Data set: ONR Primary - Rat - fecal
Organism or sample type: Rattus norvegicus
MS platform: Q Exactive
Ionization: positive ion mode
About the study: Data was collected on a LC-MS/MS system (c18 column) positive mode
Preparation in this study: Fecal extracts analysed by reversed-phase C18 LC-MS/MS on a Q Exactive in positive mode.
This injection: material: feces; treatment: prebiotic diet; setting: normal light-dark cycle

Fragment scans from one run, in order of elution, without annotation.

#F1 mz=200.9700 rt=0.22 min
[84.9599,33%]  [102.9704,6%]  [116.9883,4%]  [134.9990,19%]  [153.0097,8%]
[162.9940,22%]  [172.9783,10%]  [190.9888,100%]  [191.9898,11%]  [200.9731,24%]

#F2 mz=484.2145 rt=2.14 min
[101.0599,12%]  [104.8535,2%]  [106.0322,25%]  [149.0747,9%]  [188.0740,19%]
[206.0847,100%]  [207.0869,4%]  [352.8270,2%]  [484.2113,7%]

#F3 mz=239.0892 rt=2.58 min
[72.9376,4%]  [78.0468,3%]  [89.0597,3%]  [103.8864,3%]  [113.9637,5%]
[193.0158,13%]  [193.0868,8%]  [198.0214,33%]  [216.0320,25%]  [239.0889,100%]

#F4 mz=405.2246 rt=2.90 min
[387.2147,12%]  [405.2252,100%]

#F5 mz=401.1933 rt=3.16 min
[52.9543,2%]  [59.9240,2%]  [72.0812,2%]  [76.9019,2%]  [114.0924,3%]
[120.0815,3%]  [201.1491,2%]  [207.1147,3%]  [401.1927,100%]

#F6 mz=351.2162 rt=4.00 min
[107.0856,38%]  [209.1332,28%]  [243.1381,32%]  [257.1899,42%]  [269.1901,60%]
[287.2003,40%]  [303.1950,87%]  [305.2273,41%]  [315.1960,36%]  [333.2050,100%]

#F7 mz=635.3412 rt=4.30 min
[140.0684,8%]  [148.0739,34%]  [180.1005,4%]  [202.0834,60%]  [204.0631,22%]
[206.0790,20%]  [327.1679,20%]  [331.1626,100%]  [332.1666,8%]  [514.4767,5%]

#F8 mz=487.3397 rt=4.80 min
[107.0855,3%]  [109.1012,4%]  [119.0855,3%]  [121.1014,4%]  [133.1012,3%]
[161.1321,3%]  [217.7534,3%]  [300.1693,3%]  [469.2880,3%]  [487.3390,100%]

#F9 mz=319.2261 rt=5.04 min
[109.1011,27%]  [123.1172,20%]  [147.1165,24%]  [149.0962,48%]  [151.1118,42%]
[163.1120,22%]  [255.2111,56%]  [273.2211,100%]  [301.2159,45%]  [319.2249,73%]

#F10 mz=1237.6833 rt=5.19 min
[148.0732,13%]  [202.0840,69%]  [212.0655,23%]  [224.0660,89%]  [315.1674,100%]
[316.1725,4%]  [327.1683,16%]  [337.1501,56%]  [619.3470,5%]  [641.3303,8%]

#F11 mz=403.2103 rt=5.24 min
[69.0702,5%]  [95.0856,12%]  [107.0854,5%]  [109.1016,6%]  [121.1013,6%]
[145.1014,4%]  [159.1160,5%]  [185.1332,5%]  [231.1384,6%]  [403.2050,100%]

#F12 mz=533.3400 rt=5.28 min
[121.1303,97%]  [123.9118,87%]  [216.1695,100%]

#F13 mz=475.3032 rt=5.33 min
[69.0704,3%]  [81.0700,6%]  [82.9451,11%]  [95.0856,6%]  [107.0857,4%]
[109.1014,5%]  [121.1008,5%]  [158.9446,3%]  [435.2475,10%]  [475.3000,100%]

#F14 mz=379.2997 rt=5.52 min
[69.0705,16%]  [81.0703,17%]  [93.0705,17%]  [157.1011,16%]  [181.1364,17%]
[225.1637,17%]  [253.1948,21%]  [307.1649,16%]  [361.7487,17%]  [379.2942,100%]

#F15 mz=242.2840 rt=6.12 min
[54.2050,2%]  [63.8018,3%]  [71.0860,3%]  [85.2758,2%]  [139.7696,3%]
[242.2846,100%]

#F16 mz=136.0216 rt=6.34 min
[79.0544,7%]  [81.0702,5%]  [91.0541,6%]  [93.0700,14%]  [107.0855,13%]
[136.0217,100%]

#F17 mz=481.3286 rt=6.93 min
[64.9777,9%]  [275.9713,6%]  [345.2379,100%]  [346.2456,9%]  [400.7625,8%]
[441.3367,56%]  [469.8537,8%]

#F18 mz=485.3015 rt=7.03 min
[55.0409,6%]  [72.0813,11%]  [85.0483,8%]  [89.0597,7%]  [114.9786,7%]
[485.2985,100%]

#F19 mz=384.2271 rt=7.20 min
[70.9979,4%]  [71.0861,3%]  [173.9407,4%]  [186.0659,8%]  [190.7873,4%]
[221.1516,64%]  [317.8826,4%]  [343.2228,20%]  [384.2265,100%]

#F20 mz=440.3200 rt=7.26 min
[81.0700,21%]  [95.0854,18%]  [109.1014,21%]  [119.0856,16%]  [121.1012,16%]
[123.1169,15%]  [147.1166,14%]  [161.1323,19%]  [173.1326,21%]  [440.3171,100%]

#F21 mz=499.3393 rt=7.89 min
[90.9768,28%]  [158.9649,15%]  [226.9525,12%]  [395.2286,3%]  [499.3385,100%]

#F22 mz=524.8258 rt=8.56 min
[89.0602,5%]  [128.1482,6%]  [147.8980,6%]  [184.8890,100%]  [240.7977,6%]
[252.8765,46%]  [320.8636,13%]

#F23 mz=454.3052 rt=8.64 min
[172.0495,4%]  [186.0656,4%]  [291.2297,29%]  [292.2339,4%]  [301.2141,3%]
[371.3199,2%]  [454.3029,100%]

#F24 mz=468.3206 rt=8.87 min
[128.9540,15%]  [158.0344,20%]  [169.9090,17%]  [184.8904,16%]  [186.0656,31%]
[263.9569,16%]  [333.2773,32%]  [362.2981,16%]  [386.9886,16%]  [468.3157,100%]

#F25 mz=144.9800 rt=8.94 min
[62.9295,19%]  [103.9556,11%]  [121.9662,100%]  [122.9703,1%]  [144.9822,6%]

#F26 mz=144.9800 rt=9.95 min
[62.9295,19%]  [80.9394,1%]  [103.9556,11%]  [121.9662,100%]  [122.9704,1%]
[144.9822,6%]

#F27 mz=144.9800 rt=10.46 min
[62.9295,19%]  [103.9557,11%]  [121.9663,100%]  [122.9699,1%]  [144.9823,6%]

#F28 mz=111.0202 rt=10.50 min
[52.0392,43%]  [68.0501,53%]  [69.0452,99%]  [70.0656,100%]  [99.9016,60%]
[107.9374,57%]  [108.0620,55%]

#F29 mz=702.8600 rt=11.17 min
[90.9767,48%]  [158.9642,66%]  [226.9518,100%]  [362.9276,9%]  [388.0529,5%]

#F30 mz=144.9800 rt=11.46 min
[62.9295,17%]  [103.9556,11%]  [121.9662,100%]  [122.9697,1%]  [144.9822,6%]

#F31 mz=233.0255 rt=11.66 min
[67.0137,5%]  [87.9771,48%]  [104.0084,100%]  [147.0142,13%]

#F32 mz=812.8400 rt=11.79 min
[64.9778,51%]  [90.9768,14%]  [158.9642,8%]  [200.9523,100%]  [226.9519,11%]
[336.9267,21%]  [404.9147,3%]  [463.0891,2%]  [472.8992,2%]  [776.1274,1%]

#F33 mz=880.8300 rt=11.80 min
[64.9779,48%]  [90.9766,16%]  [158.9642,18%]  [200.9522,100%]  [226.9511,14%]
[297.9267,3%]  [336.9281,22%]  [404.9132,8%]  [472.9003,3%]  [506.7149,2%]
